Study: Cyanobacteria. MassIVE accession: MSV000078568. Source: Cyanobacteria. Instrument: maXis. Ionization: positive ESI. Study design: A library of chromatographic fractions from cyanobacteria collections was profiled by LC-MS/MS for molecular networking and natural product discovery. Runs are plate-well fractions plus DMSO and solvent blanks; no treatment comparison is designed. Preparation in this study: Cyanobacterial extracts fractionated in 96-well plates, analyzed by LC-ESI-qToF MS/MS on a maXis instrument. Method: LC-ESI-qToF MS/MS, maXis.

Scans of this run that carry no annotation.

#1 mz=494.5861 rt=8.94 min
153.090;62
198.073;88
214.169;90
226.950;76
233.133;71
247.967;88
261.852;93
279.143;72
283.794;64
305.234;78
306.274;84
307.160;86
362.917;53
365.166;71
407.204;91
408.305;76
417.782;66
425.137;67
428.476;100
429.176;81
434.180;76
450.479;67
463.232;78
465.943;84
466.485;69
467.655;69
468.981;93
475.443;60
492.546;53

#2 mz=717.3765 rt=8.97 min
123.935;3
158.964;3
191.105;2
226.948;3
235.131;2
289.130;3
295.072;3
314.864;3
330.743;3
342.305;3
353.298;4
386.172;3
412.187;2
428.739;2
512.189;3
522.337;3
524.833;3
576.129;3
598.791;3
612.283;2
632.847;4
637.959;3
657.225;3
661.677;4
672.750;3
679.373;32
680.367;10
681.370;25
682.377;8
683.368;7
685.371;2
695.362;3
704.270;3
708.332;3
714.395;5
715.349;100

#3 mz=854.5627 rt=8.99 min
172.095;16
193.091;18
195.140;17
217.120;27
226.952;19
290.243;42
292.265;23
308.184;14
309.200;14
329.838;14
345.235;14
354.141;14
357.192;15
362.921;14
392.316;18
406.284;14
418.135;14
441.312;16
528.297;17
639.709;16
667.474;15
797.180;16
832.229;14
832.464;16
834.472;16
835.512;14
836.513;32
837.521;19
838.499;23
839.047;18
840.535;20
850.860;14
851.162;18
851.316;14
851.569;22
852.517;100

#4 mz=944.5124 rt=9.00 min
114.065;80
125.090;81
132.986;62
135.178;70
172.134;61
265.967;61
277.090;84
288.916;58
304.302;69
333.263;55
359.162;69
359.219;59
394.105;55
396.412;68
400.819;70
408.204;64
426.138;55
445.192;78
498.901;69
523.201;62
538.069;57
547.379;70
555.230;59
613.317;70
747.336;74
780.834;78
789.170;80
846.454;59
849.369;82
888.437;58
902.476;74
902.901;58
916.395;64
930.430;100
940.480;57
942.522;68

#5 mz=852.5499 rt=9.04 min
109.066;14
174.940;15
190.786;15
200.126;24
226.954;26
237.127;13
237.171;12
281.099;23
290.247;100
291.251;29
292.260;59
293.265;15
309.137;12
326.187;13
390.303;22
442.882;15
486.353;12
488.310;13
491.282;13
554.359;13
568.146;13
583.407;16
598.260;16
622.466;13
628.294;17
680.786;14
683.395;21
781.869;13
809.048;17
834.500;32
835.514;13
836.517;16
838.512;13
839.861;13
848.409;17
850.485;13

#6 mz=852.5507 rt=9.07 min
116.067;15
158.963;16
166.089;15
196.086;15
226.950;25
253.140;15
265.040;15
276.158;16
290.248;100
291.249;17
292.261;21
326.196;19
362.920;16
390.299;38
391.317;21
420.675;16
420.916;16
428.434;15
486.305;21
488.322;14
504.330;15
518.341;21
551.256;17
571.271;14
580.878;17
610.295;15
642.209;16
689.726;15
802.478;16
833.580;15
834.494;21
835.514;24
836.510;28
837.515;32
848.428;19
850.449;21

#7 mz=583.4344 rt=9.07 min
158.962;47
171.110;47
175.148;39
177.110;44
184.891;40
185.045;45
193.166;39
198.121;51
207.135;46
214.859;43
221.000;43
224.932;43
226.944;54
271.088;48
279.206;35
286.988;48
289.103;55
310.914;37
380.942;50
443.296;44
510.384;37
524.719;51
533.801;53
535.234;38
547.429;63
548.438;100

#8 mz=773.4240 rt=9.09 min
111.096;8
140.069;9
144.877;9
150.020;8
158.957;9
185.062;9
197.113;9
217.100;9
226.951;32
288.927;8
327.083;8
328.182;9
347.135;8
353.307;13
354.130;9
373.902;8
380.204;8
405.218;10
430.914;16
481.240;8
482.857;8
494.561;10
498.903;28
527.221;8
531.221;9
563.260;8
631.216;11
671.311;12
737.412;98
738.414;47
739.409;100
740.414;41
741.406;21
762.854;10
771.331;15
771.480;26

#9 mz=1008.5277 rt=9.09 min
113.000;76
125.094;49
153.043;61
177.169;51
185.894;43
219.046;43
219.078;47
226.952;48
288.923;53
321.213;46
333.082;48
341.139;48
357.216;49
359.193;46
362.933;48
365.231;42
423.345;63
510.065;54
576.182;51
591.251;51
600.477;49
626.310;49
650.761;62
780.079;44
791.404;64
798.598;52
809.269;54
843.273;44
899.252;58
945.465;54
958.477;60
964.454;44
990.465;100
1001.679;69
1002.176;43
1006.470;76

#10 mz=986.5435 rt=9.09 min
154.086;38
156.047;40
158.962;42
172.135;51
220.120;44
226.947;65
263.097;39
275.154;40
296.143;38
373.231;44
419.218;44
451.253;65
452.263;40
479.247;39
518.238;75
536.241;52
545.226;39
550.263;61
568.266;56
569.266;100
570.266;57
571.302;44
575.231;45
595.273;66
598.304;39
625.248;47
626.260;39
717.393;43
740.282;41
874.654;39
936.480;56
951.482;51
959.494;48
960.505;39
968.476;55
969.497;46

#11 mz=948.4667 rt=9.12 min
158.964;63
226.963;51
237.085;65
244.099;53
265.958;56
306.905;50
383.057;58
404.919;61
415.288;56
459.815;51
476.190;50
478.245;61
485.355;91
495.202;50
502.769;65
506.448;50
531.233;54
558.504;60
559.214;55
622.371;54
651.268;58
661.778;51
668.312;59
687.234;58
715.299;56
731.470;50
744.842;50
747.315;83
749.337;66
778.251;50
810.792;67
822.954;50
829.384;51
836.293;50
916.398;74
930.415;100

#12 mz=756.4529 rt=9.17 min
133.101;10
137.091;9
141.047;9
180.135;10
194.153;19
206.151;9
214.177;9
224.076;11
226.946;14
238.128;10
241.114;12
269.962;10
274.141;10
279.715;12
336.151;15
345.222;13
372.221;9
392.207;14
401.062;12
408.220;10
410.232;16
485.355;10
492.240;10
518.102;9
523.287;10
543.815;9
628.290;9
629.324;11
652.743;10
670.415;10
706.382;17
707.386;12
738.407;100
739.413;24
740.408;18
741.421;15
